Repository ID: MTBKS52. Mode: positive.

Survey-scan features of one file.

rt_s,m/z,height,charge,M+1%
5,118.942,2.0e1,-,-
5,139.967,1.2e1,-,-
6,145.931,2.2e1,-,-
8,111.027,1.1e1,-,-
9,186.958,2.8e1,-,-
10,143.961,2.2e1,-,-
14,145.933,2.2e1,-,-
18,135.945,1.2e1,-,-
19,130.966,3.5e1,-,-
19,111.026,1.3e1,-,-
19,107.953,1.1e1,-,-
22,186.959,2.2e1,-,-
24,128.952,3.6e1,-,-
24,135.948,1.3e1,-,-
26,182.975,1.2e1,-,-
26,118.943,1.2e1,-,-
29,130.966,3.4e1,-,-
29,117.934,2.3e1,-,-
29,186.958,2.1e1,-,-
31,142.965,1.4e1,-,-
34,186.955,1.8e1,-,-
34,130.968,4.1e1,-,-
34,142.962,1.4e1,-,-
34,112.958,1.2e1,-,-
39,186.960,1.7e1,-,-
40,128.953,2.9e1,-,-
41,146.165,3.2e1,-,-
42,452.899,4.4e1,-,-
42,446.825,2.9e1,-,-
42,116.985,2.7e1,-,-
42,754.867,2.4e1,-,-
43,215.913,5.0e1,-,-
43,300.894,5.0e1,-,-
43,441.873,4.3e1,-,-
43,105.003,4.2e1,-,-
43,556.859,4.1e1,-,-
43,298.939,3.8e1,-,-
43,132.998,3.0e1,-,-
43,497.908,2.9e1,-,-
43,115.989,2.5e1,-,-
43,583.883,2.4e1,-,-
43,701.781,2.4e1,-,-
43,899.783,1.7e1,-,-
43,703.775,1.4e1,-,-
43,310.893,1.1e1,-,-
43,760.830,1.1e1,-,-
43,102.022,1.1e1,-,-
43,524.902,4.8e1,-,-
43,411.919,4.6e1,-,-
43,100.024,4.4e1,-,-
43,123.042,4.0e1,-,-
43,555.850,3.7e1,-,-
43,369.879,1.8e1,-,-
44,222.907,3.4e1,-,-
44,117.944,2.8e1,-,-
44,256.941,2.8e1,-,-
44,308.889,1.3e1,-,-
44,153.946,1.2e1,-,-
44,568.840,1.2e1,-,-
47,1308.377,4.7e1,-,-
47,1285.411,4.2e1,-,-
48,1044.474,5.5e1,-,-
48,1128.434,5.0e1,-,-
48,1382.345,4.7e1,-,-
50,306.141,3.6e1,-,-
50,298.994,5.8e1,-,-
50,109.028,1.6e1,-,-
51,120.066,5.3e1,-,-
51,131.055,3.9e1,-,-
51,285.010,3.0e1,-,-
52,133.057,1.4e1,-,-
52,145.051,1.4e1,-,-
52,177.063,6.1e1,-,-
52,118.086,3.8e1,-,-
54,116.043,4.4e1,-,-
54,159.050,3.9e1,-,-
54,196.872,1.3e1,-,-
56,265.013,4.8e1,-,-
56,161.093,4.5e1,-,-
56,696.214,5.7e1,-,-
56,1043.368,5.0e1,-,-
56,344.129,4.6e1,-,-
56,1570.473,3.5e1,-,-
56,525.656,3.1e1,-,-
56,204.085,3.0e1,-,-
56,187.108,2.8e1,-,-
57,271.080,5.3e1,-,-
57,1048.281,5.1e1,-,-
57,712.693,5.0e1,-,-
57,112.048,4.9e1,-,-
57,414.043,3.5e1,-,-
57,370.078,3.0e1,-,-
57,306.128,2.8e1,-,-
57,1467.438,2.4e1,-,-
57,515.121,2.3e1,-,-
57,631.141,2.0e1,-,-
57,143.034,1.7e1,-,-
57,134.046,5.0e1,-,-
57,448.164,4.4e1,-,-
57,152.056,3.9e1,-,-
57,432.161,2.7e1,-,-
58,136.060,4.8e1,-,-
58,217.128,3.9e1,-,-
58,775.133,1.6e1,-,-
58,275.991,5.6e1,-,-
58,397.040,4.5e1,-,-
58,265.017,3.4e1,-,-
59,264.023,4.1e1,-,-
59,531.061,3.8e1,-,-
59,861.120,2.1e1,-,-
59,860.100,2.1e1,-,-
59,1239.189,1.8e1,-,-
59,935.090,1.6e1,-,-
59,495.011,5.2e1,-,-
59,157.013,3.4e1,-,-
60,843.153,2.4e1,-,-
60,874.077,1.9e1,-,-
60,203.048,1.3e1,-,-
60,667.883,1.1e1,-,-
60,501.035,3.2e1,-,-
60,174.889,2.2e1,-,-
60,497.005,1.2e1,-,-
61,460.203,6.0e1,-,-
61,335.060,2.0e1,-,-
61,433.012,1.7e1,-,-
61,233.980,1.4e1,-,-
63,285.910,1.3e1,-,-
63,396.030,2.7e1,-,-
64,291.018,1.2e1,-,-
64,130.051,3.8e1,-,-
64,189.042,2.0e1,-,-
65,143.034,1.4e1,-,-
65,215.015,1.3e1,-,-
65,210.935,1.2e1,-,-
66,286.918,1.6e1,-,-
66,241.920,1.1e1,-,-
67,322.967,2.8e1,-,-
67,205.954,2.5e1,-,-
67,324.975,1.2e1,-,-
67,118.087,4.9e1,-,-
68,157.015,3.4e1,-,-
68,321.961,2.1e1,-,-
68,229.967,1.8e1,-,-
68,291.022,1.1e1,-,-
68,362.995,3.3e1,-,-
68,143.038,1.3e1,-,-
69,325.043,2.9e1,-,-
69,113.966,2.1e1,-,-
70,276.119,2.6e1,-,-
73,514.115,1.2e1,-,-
74,157.011,1.8e1,-,-
74,275.992,2.0e1,-,-
75,382.075,1.5e1,-,-
76,128.950,2.0e1,-,-
76,189.036,1.4e1,-,-
77,113.962,2.5e1,-,-
77,101.025,1.3e1,-,-
78,152.057,2.2e1,-,-
78,112.048,1.4e1,-,-
79,146.090,6.3e1,-,-
79,261.054,5.2e1,-,-
79,350.069,2.2e1,-,-
79,219.134,1.7e1,-,-
79,364.063,6.0e1,-,-
79,136.061,5.2e1,-,-
80,161.092,3.6e1,-,-
80,124.037,2.6e1,-,-
80,189.041,1.9e1,-,-
81,143.959,1.7e1,-,-
81,148.060,1.7e1,-,-
82,158.963,2.8e1,-,-
82,130.967,2.6e1,-,-
82,125.022,1.2e1,-,-
82,115.039,1.3e1,-,-
83,169.013,5.0e1,-,-
83,263.018,1.9e1,-,-
83,222.063,1.1e1,-,-
83,113.021,2.6e1,-,-
84,130.970,2.1e1,-,-
84,152.050,1.2e1,-,-
85,158.959,2.4e1,-,-
85,145.013,1.2e1,-,-
86,261.055,2.9e1,-,-
86,231.010,1.5e1,-,-
86,104.053,4.1e1,-,-
86,358.936,1.4e1,-,-
88,261.057,3.7e1,-,-
88,308.098,1.1e1,-,-
88,463.978,3.0e1,-,-
89,125.022,5.7e1,-,-
89,405.978,4.4e1,-,-
89,673.175,3.2e1,-,-
89,643.167,2.0e1,-,-
89,244.990,1.3e1,-,-
89,223.060,1.2e1,-,-
89,130.016,1.1e1,-,-
90,406.145,4.7e1,-,-
90,338.093,4.4e1,-,-
90,130.050,3.1e1,-,-
90,175.025,2.6e1,-,-
